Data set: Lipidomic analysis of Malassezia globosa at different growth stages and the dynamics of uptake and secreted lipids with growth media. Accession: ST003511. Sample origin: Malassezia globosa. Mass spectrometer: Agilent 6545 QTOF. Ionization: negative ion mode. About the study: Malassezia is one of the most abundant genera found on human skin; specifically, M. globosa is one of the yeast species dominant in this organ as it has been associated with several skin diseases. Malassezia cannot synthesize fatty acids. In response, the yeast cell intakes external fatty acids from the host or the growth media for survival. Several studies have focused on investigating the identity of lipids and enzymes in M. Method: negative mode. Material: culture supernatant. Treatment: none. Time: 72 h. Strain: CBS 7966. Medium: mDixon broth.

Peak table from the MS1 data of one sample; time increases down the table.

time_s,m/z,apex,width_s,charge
569,176.020,1.3e3,3,-
570,207.010,1.2e3,12,-
570,230.014,9.7e2,7,-
571,983.993,9.6e2,30,-
572,113.003,1.5e3,2,-
572,247.026,1.2e3,7,-
572,128.999,1.0e3,12,-
573,235.023,1.2e3,9,-
573,128.001,1.1e3,6,-
574,147.009,2.1e3,6,-
574,231.013,1.2e3,4,-
574,104.001,1.1e3,5,-
575,754.526,1.2e3,4,-
576,255.234,1.1e3,3,-
576,755.529,1.0e3,5,-
579,155.017,9.5e2,4,-
580,955.970,1.8e3,9,-
580,123.902,1.8e3,7,-
581,206.014,1.1e3,11,-
581,239.060,1.5e3,6,-
581,173.010,1.1e3,6,-
582,223.028,1.1e3,6,-
582,165.041,9.3e2,12,-
583,129.002,1.0e3,3,-
583,174.024,1.7e3,4,-
583,132.021,9.4e2,4,-
584,513.328,9.9e2,4,-
585,129.021,2.0e3,6,-
585,104.997,1.7e3,4,-
585,191.016,1.4e3,3,-
585,218.014,1.1e3,5,-
585,231.012,9.7e2,13,-
586,168.836,1.3e3,9,-
586,128.998,1.4e3,9,-
588,235.023,1.5e3,6,-
588,337.207,9.9e2,7,-
589,104.021,1.1e3,3,-
590,193.012,9.3e2,8,-
591,119.025,9.9e2,5,-
591,443.350,9.7e2,3,-
592,220.028,1.0e3,11,-
593,149.004,1.1e3,3,-
593,173.010,1.0e3,6,-
593,461.311,1.1e3,7,1
593,156.014,1.5e3,6,-
594,485.317,1.3e3,3,-
594,801.549,1.3e3,4,-
595,146.012,1.8e3,4,-
595,771.540,1.5e3,3,-
595,774.550,1.4e3,5,1
595,799.554,1.0e3,3,-
595,744.498,1.0e3,3,-
595,417.323,1.2e3,4,-
595,826.552,1.1e3,2,1
595,782.538,1.0e3,3,-
595,772.537,2.4e3,4,1
595,800.546,1.9e3,4,-
595,489.316,1.3e3,10,-
596,451.294,1.3e3,7,-
596,689.549,1.9e3,5,-
596,822.513,1.1e3,5,1
596,513.329,1.1e3,7,-
596,160.010,1.0e3,11,-
597,730.547,2.3e3,5,1
598,116.928,1.1e3,6,-
599,201.023,2.4e3,7,-
601,128.999,1.1e3,7,-
602,559.330,1.5e3,4,-
602,161.005,1.2e3,3,-
604,219.049,9.5e2,16,-
604,798.553,1.6e3,3,1
605,115.920,1.9e3,2,-
605,775.550,1.6e3,4,-
605,417.323,1.5e3,7,-
605,1426.116,1.0e3,4,1
605,557.334,9.3e2,4,-
605,756.561,1.7e3,4,1
605,826.564,9.8e2,4,1
606,245.029,9.3e2,14,-
607,174.024,1.5e3,10,-
608,219.010,9.4e2,4,-
610,231.014,9.5e2,12,-
610,220.028,1.1e3,13,-
610,489.312,1.1e3,4,-
611,172.830,1.7e3,15,-
611,149.004,1.4e3,3,-
612,220.026,1.2e3,4,-
612,160.008,1.1e3,4,-
612,231.012,1.0e3,6,-
613,147.009,2.4e3,3,-
613,383.354,1.3e3,7,-
613,489.315,9.7e2,2,-
613,219.048,9.4e2,3,-
613,207.011,1.2e3,4,-
614,105.017,1.5e3,2,-
614,311.297,1.1e3,3,-
615,489.320,1.0e3,7,-
616,177.016,1.3e3,8,-
616,112.006,1.4e3,2,-
616,189.023,9.2e2,16,-
617,173.011,9.2e2,2,-
617,206.015,1.2e3,10,-
618,176.020,1.2e3,13,-
618,200.021,1.1e3,4,-
618,109.041,1.2e3,2,-
619,276.020,9.5e2,6,-
622,265.149,9.7e2,5,-
622,149.004,1.6e3,2,-
623,103.002,2.1e3,7,-
623,247.025,1.7e3,22,-
623,168.836,1.2e3,8,-
624,513.329,1.1e3,3,-
624,134.894,9.5e2,3,-
625,701.585,1.2e3,8,1
625,119.025,9.8e2,9,-
625,104.001,9.5e2,4,-
626,231.014,1.2e3,7,-
626,245.030,9.4e2,9,-
627,230.014,9.7e2,3,-
628,235.021,1.1e3,3,-
629,132.923,1.4e3,5,-
629,175.021,1.5e3,11,-
631,234.026,1.2e3,9,-
632,858.191,1.7e3,7,1
632,856.193,1.2e3,6,-
632,813.201,1.2e3,7,1
632,262.039,1.0e3,2,-
634,104.021,1.2e3,2,-
634,489.312,1.1e3,6,-
634,857.191,2.5e3,6,-
634,811.203,1.4e3,9,-
634,1036.994,9.5e2,9,-
635,812.203,1.1e3,9,-
635,517.323,9.6e2,7,-
635,219.049,1.2e3,3,-
636,174.829,1.1e3,6,-
636,247.061,1.1e3,4,-
637,182.988,1.2e3,8,-
638,176.020,1.1e3,5,-
639,173.010,1.4e3,4,-
639,231.012,1.1e3,10,-
639,278.035,1.1e3,2,-
639,247.025,1.5e3,4,-
640,339.328,9.8e2,6,-
641,113.003,1.8e3,3,-
642,202.999,1.0e3,7,-
642,128.999,1.4e3,6,-
643,109.041,1.3e3,4,-
644,219.029,1.8e3,4,-
644,284.268,1.1e3,9,-
644,221.025,9.7e2,15,-
645,489.316,1.3e3,11,1
647,190.019,1.5e3,3,-
648,246.027,1.5e3,7,-
648,230.015,1.6e3,3,-
648,146.012,1.6e3,6,-
648,176.021,9.8e2,2,-
648,695.547,9.8e2,5,-
649,694.543,1.3e3,5,-
650,148.008,1.4e3,2,-
650,185.010,9.8e2,2,-
651,177.001,1.2e3,2,-
651,223.028,9.9e2,10,-
652,116.025,9.7e2,6,-
653,239.060,1.5e3,6,-
654,191.016,2.0e3,6,-
655,159.023,1.0e3,3,-
655,231.013,1.2e3,6,-
656,459.314,1.1e3,2,-
657,220.012,9.9e2,6,-
657,217.035,1.1e3,2,-
657,176.019,1.0e3,4,-
657,119.025,9.9e2,2,-
658,714.569,1.9e3,3,1
658,451.295,1.0e3,5,-
658,193.012,9.6e2,5,-
659,247.024,1.6e3,10,-
659,262.038,1.5e3,3,-
661,159.022,1.1e3,7,-
662,161.005,1.3e3,9,-
662,235.024,9.3e2,9,-
662,247.061,9.2e2,9,-
663,174.828,9.8e2,5,-
663,125.900,1.8e3,5,-
663,284.269,1.2e3,3,-
664,461.311,1.0e3,17,-
665,104.997,1.9e3,6,-
665,221.024,1.0e3,14,-
665,168.836,1.4e3,3,-
665,128.002,1.3e3,3,-
665,207.010,1.1e3,10,-
666,339.201,1.8e3,5,-
666,219.011,1.2e3,3,-
666,156.014,1.6e3,3,-
666,139.007,1.5e3,3,-
667,104.021,1.1e3,2,-
667,129.000,1.3e3,2,-
668,172.830,1.4e3,9,-
671,417.324,1.4e3,2,-
671,601.486,1.4e3,4,-
